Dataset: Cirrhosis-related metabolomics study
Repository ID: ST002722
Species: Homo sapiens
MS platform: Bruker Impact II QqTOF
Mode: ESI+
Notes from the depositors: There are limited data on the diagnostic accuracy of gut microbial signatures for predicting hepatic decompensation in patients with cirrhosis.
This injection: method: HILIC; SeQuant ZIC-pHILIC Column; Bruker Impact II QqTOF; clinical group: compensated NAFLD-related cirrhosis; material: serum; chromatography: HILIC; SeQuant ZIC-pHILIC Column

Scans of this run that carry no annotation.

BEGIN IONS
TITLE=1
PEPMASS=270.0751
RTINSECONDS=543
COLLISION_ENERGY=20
116.0712 100
70.0653 14
117.0742 6
END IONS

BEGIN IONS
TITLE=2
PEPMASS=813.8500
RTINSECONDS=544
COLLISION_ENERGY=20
116.0713 100
184.0735 69
811.5993 29
810.5976 21
811.6659 16
END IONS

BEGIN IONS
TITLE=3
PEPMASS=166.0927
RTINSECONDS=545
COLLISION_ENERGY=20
120.0813 100
103.0544 25
121.0847 8
END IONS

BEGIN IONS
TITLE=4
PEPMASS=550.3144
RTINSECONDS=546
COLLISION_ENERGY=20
116.0710 100
548.2857 10
117.0743 5
END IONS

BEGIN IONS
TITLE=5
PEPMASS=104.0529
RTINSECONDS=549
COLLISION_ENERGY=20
103.0541 100
END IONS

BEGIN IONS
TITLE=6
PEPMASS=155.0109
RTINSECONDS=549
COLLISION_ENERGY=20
98.9843 100
END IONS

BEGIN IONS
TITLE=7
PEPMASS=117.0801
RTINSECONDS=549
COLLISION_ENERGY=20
70.0650 100
71.0686 4
END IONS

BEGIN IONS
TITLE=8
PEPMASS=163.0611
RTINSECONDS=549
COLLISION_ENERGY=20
120.0812 100
103.0544 27
END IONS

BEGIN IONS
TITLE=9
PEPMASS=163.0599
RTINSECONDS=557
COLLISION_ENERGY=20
120.0812 100
103.0545 32
91.0541 4
79.0544 4
END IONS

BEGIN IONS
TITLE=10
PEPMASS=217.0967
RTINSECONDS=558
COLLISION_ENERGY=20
144.0812 100
84.0808 97
72.0809 67
156.1016 43
END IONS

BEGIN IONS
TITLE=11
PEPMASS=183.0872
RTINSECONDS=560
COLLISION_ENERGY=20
69.0336 100
END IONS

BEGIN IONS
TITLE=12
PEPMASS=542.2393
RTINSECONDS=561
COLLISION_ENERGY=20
132.1025 100
86.0965 22
393.1307 17
411.1422 12
413.1562 8
133.1056 7
231.0754 7
130.0874 7
393.2369 5
END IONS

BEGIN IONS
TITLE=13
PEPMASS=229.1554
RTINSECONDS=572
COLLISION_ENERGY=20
114.0667 100
229.1552 8
115.0699 7
70.0653 4
142.0872 4
END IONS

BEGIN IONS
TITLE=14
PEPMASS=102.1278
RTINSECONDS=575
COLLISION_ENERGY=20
102.1280 100
74.0965 10
END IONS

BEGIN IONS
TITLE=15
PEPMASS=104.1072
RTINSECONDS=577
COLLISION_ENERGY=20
104.1073 100
END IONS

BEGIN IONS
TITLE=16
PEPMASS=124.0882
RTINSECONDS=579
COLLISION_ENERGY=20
122.0973 100
END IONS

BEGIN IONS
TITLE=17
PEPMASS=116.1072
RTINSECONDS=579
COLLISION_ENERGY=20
72.0808 100
END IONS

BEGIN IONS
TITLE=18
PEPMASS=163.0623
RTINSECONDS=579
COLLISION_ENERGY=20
74.0240 100
END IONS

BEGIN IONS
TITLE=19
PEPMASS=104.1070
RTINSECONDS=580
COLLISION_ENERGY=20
104.1071 100
END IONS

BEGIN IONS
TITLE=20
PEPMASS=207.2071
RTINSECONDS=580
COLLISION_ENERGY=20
104.1072 100
105.1110 5
END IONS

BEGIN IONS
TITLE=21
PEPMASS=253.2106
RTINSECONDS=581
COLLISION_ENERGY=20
104.1072 100
105.1104 5
END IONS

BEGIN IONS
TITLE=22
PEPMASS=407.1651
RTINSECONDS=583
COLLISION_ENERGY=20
151.0486 100
279.1081 17
154.0593 13
227.0879 9
END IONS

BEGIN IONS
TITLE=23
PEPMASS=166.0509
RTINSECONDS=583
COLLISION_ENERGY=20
74.0236 100
END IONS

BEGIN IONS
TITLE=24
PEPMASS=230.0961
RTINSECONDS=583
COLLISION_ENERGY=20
127.0326 100
END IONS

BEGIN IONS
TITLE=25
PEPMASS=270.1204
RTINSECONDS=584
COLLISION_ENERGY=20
90.0552 100
END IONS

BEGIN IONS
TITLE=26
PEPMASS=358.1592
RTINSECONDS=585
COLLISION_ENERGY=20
230.0954 100
END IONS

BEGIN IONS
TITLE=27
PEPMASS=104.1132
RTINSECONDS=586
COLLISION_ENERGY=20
104.1073 100
END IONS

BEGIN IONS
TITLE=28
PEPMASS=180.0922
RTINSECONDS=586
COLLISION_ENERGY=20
85.0281 100
91.0543 53
136.0752 49
69.0337 41
90.0551 30
END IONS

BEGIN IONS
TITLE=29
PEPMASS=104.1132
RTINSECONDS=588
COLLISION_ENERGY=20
104.1074 100
END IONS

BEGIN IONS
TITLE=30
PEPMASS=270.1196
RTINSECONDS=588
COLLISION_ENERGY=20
90.0550 100
END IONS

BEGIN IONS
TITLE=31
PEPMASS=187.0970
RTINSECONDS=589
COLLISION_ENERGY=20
84.0808 100
100.0759 66
END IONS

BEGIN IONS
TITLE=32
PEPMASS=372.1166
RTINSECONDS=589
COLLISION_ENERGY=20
166.0539 100
370.4090 99
192.0547 84
END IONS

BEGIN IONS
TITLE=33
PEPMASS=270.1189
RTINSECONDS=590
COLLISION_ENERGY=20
90.0550 100
END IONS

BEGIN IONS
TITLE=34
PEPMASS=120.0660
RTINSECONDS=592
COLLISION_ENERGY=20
74.0606 100
END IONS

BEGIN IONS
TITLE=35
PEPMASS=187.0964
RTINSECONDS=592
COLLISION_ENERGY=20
84.0806 100
END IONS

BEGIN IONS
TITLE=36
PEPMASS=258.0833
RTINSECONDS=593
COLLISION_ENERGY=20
90.0550 100
104.1074 48
127.0506 47
END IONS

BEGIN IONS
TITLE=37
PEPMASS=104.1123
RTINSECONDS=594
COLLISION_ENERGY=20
104.1072 100
END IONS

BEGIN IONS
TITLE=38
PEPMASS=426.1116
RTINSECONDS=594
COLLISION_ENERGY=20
90.0553 100
313.2715 5
393.2390 4
END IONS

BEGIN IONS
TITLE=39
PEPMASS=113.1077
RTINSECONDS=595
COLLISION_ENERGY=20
70.0653 100
113.1075 91
END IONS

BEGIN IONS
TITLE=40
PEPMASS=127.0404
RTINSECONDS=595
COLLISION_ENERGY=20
83.0605 100
END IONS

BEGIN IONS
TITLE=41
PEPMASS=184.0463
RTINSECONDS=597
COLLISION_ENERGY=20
169.0369 100
END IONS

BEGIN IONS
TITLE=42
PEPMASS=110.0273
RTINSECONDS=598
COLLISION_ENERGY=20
95.0599 100
END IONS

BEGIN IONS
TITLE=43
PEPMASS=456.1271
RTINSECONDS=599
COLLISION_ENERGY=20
120.0662 100
END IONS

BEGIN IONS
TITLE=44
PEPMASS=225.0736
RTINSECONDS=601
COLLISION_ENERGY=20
169.0367 100
END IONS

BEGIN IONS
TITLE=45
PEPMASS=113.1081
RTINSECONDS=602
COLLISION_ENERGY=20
113.1076 100
70.0653 40
END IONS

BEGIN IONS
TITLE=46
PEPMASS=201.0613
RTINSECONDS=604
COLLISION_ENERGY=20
101.0088 100
END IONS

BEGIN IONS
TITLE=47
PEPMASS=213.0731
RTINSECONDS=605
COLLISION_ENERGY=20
212.0956 100
END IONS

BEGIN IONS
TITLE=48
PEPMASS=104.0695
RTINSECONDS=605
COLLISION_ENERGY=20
104.1073 100
END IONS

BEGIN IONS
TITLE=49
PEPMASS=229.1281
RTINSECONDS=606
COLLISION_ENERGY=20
70.0652 100
END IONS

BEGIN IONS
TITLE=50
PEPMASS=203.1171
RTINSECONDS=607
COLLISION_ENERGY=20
101.0096 100
END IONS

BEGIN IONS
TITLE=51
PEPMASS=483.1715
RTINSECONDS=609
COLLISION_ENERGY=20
191.0404 100
337.0990 77
END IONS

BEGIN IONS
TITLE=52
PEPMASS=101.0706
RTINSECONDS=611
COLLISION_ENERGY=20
84.0446 100
END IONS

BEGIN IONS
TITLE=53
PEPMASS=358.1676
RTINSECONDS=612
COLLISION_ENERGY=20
212.0956 100
213.1000 8
END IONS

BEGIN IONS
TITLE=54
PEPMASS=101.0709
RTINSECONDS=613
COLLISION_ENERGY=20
84.0447 100
END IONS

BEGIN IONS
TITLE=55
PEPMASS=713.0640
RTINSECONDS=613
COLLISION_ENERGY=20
338.0497 100
340.0469 77
499.0573 51
446.0538 51
391.0540 39
444.0575 38
501.0533 35
393.0504 35
179.0414 33
177.0447 32
336.0530 29
448.0510 28
497.0606 27
342.0445 26
END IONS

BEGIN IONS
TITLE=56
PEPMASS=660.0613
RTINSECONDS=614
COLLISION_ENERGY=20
340.0479 100
END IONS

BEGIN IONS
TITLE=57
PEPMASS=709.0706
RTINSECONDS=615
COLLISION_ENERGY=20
338.0498 100
336.0527 65
444.0568 50
177.0444 44
497.0595 43
391.0528 42
340.0468 42
499.0574 41
446.0547 39
179.0416 29
393.0497 26
442.0608 22
389.0557 20
495.0629 17
END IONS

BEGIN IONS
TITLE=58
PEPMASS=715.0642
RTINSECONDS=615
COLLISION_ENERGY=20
179.0416 100
340.0475 99
338.0503 83
177.0444 67
446.0544 58
501.0548 56
448.0509 54
499.0584 53
393.0510 52
181.0388 43
342.0443 42
554.0578 36
391.0529 30
71.0371 29
END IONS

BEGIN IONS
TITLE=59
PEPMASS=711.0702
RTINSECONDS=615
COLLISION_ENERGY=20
338.0503 100
340.0471 65
446.0540 51
444.0573 49
336.0526 49
177.0446 49
391.0536 45
499.0579 42
179.0416 36
497.0612 36
393.0503 35
501.0553 26
552.0620 19
553.0611 18
END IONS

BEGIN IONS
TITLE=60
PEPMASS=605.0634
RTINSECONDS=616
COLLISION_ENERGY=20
338.0490 100
END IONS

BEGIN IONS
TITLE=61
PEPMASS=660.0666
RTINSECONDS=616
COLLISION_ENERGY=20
340.0469 100
338.0505 91
END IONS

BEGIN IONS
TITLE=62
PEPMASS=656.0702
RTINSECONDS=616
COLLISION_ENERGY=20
338.0505 100
END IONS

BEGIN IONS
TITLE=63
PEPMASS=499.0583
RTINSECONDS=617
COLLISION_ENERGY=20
179.0411 100
184.0737 92
497.3443 67
END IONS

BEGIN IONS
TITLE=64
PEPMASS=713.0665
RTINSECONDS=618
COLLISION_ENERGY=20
338.0505 100
340.0470 83
446.0541 61
499.0571 57
179.0416 53
177.0444 51
393.0508 50
391.0535 43
444.0567 42
501.0547 40
448.0514 33
336.0531 33
342.0436 29
497.0600 29
END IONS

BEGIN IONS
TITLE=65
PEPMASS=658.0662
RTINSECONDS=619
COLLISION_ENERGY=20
336.0536 100
340.0474 100
338.0524 93
END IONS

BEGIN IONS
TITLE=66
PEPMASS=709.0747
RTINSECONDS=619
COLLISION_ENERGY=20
338.0505 100
336.0530 67
444.0577 53
177.0443 49
497.0598 44
391.0540 42
340.0469 41
499.0573 39
446.0535 35
179.0416 28
442.0604 24
389.0563 22
393.0513 21
551.0621 17
END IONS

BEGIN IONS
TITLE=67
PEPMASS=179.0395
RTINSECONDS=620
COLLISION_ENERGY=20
113.0596 100
71.0499 97
123.0449 66
67.0547 57
END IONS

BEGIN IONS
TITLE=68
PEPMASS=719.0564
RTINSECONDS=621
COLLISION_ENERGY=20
340.0480 100
342.0446 85
448.0522 48
503.0505 39
450.0487 36
344.0422 35
395.0474 33
338.0512 30
501.0546 27
393.0503 24
179.0412 23
446.0533 20
181.0391 17
505.0497 17
END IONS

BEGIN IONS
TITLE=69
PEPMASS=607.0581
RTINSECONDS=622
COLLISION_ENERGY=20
338.0514 100
END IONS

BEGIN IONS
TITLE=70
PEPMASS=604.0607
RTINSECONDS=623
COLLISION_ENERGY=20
338.0504 100
END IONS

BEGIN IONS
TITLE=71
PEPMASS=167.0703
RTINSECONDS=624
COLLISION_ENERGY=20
95.0608 100
124.0877 78
120.0809 17
83.0612 15
96.0681 12
END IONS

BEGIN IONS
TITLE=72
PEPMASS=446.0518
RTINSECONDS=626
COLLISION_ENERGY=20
179.0417 100
177.0443 89
END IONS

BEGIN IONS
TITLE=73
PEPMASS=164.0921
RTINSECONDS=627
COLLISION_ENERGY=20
120.0815 100
END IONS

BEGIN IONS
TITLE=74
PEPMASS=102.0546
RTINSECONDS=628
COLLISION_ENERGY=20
84.0440 100
END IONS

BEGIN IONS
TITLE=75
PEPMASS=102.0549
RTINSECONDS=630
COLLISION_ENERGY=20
84.0446 100
END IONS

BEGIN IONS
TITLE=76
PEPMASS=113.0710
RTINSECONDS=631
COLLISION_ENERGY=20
70.0650 100
END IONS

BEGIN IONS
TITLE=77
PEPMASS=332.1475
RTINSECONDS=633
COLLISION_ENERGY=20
288.1550 100
332.1433 56
138.1038 19
END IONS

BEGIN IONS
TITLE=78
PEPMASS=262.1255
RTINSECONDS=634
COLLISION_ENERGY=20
115.0859 100
114.0665 90
116.0713 86
244.1179 81
END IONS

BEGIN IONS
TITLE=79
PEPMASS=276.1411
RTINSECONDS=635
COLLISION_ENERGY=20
262.1287 100
216.1242 65
148.0614 61
133.0622 53
END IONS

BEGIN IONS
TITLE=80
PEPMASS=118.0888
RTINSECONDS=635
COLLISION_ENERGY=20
118.0870 100
70.0651 56
END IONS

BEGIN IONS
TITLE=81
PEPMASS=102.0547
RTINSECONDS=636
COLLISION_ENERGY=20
84.0444 100
END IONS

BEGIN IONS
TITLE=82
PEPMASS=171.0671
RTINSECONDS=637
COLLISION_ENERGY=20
124.0873 100
96.0682 27
83.0604 20
109.0760 19
97.0758 9
125.0900 8
81.0448 5
END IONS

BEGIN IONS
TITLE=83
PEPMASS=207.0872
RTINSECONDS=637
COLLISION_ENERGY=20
97.0644 100
125.0596 100
END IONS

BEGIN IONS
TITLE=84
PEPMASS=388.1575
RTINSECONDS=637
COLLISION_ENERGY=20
223.0921 100
148.0609 82
END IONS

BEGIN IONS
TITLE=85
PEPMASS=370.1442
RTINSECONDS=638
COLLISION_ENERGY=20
148.0615 100
130.0505 35
END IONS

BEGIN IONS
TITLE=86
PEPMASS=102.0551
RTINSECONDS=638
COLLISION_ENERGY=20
84.0446 100
END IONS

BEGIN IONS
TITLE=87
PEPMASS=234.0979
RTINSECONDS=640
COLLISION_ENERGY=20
128.0337 100
END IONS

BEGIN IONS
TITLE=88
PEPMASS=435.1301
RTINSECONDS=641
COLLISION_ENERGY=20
288.0749 100
126.0229 94
END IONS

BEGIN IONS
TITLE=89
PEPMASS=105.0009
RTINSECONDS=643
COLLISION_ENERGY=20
88.0392 100
END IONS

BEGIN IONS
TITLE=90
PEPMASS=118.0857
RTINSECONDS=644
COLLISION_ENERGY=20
118.0861 100
72.0813 31
END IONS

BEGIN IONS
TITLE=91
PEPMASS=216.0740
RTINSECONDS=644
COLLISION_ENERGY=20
144.9927 100
156.0401 84
END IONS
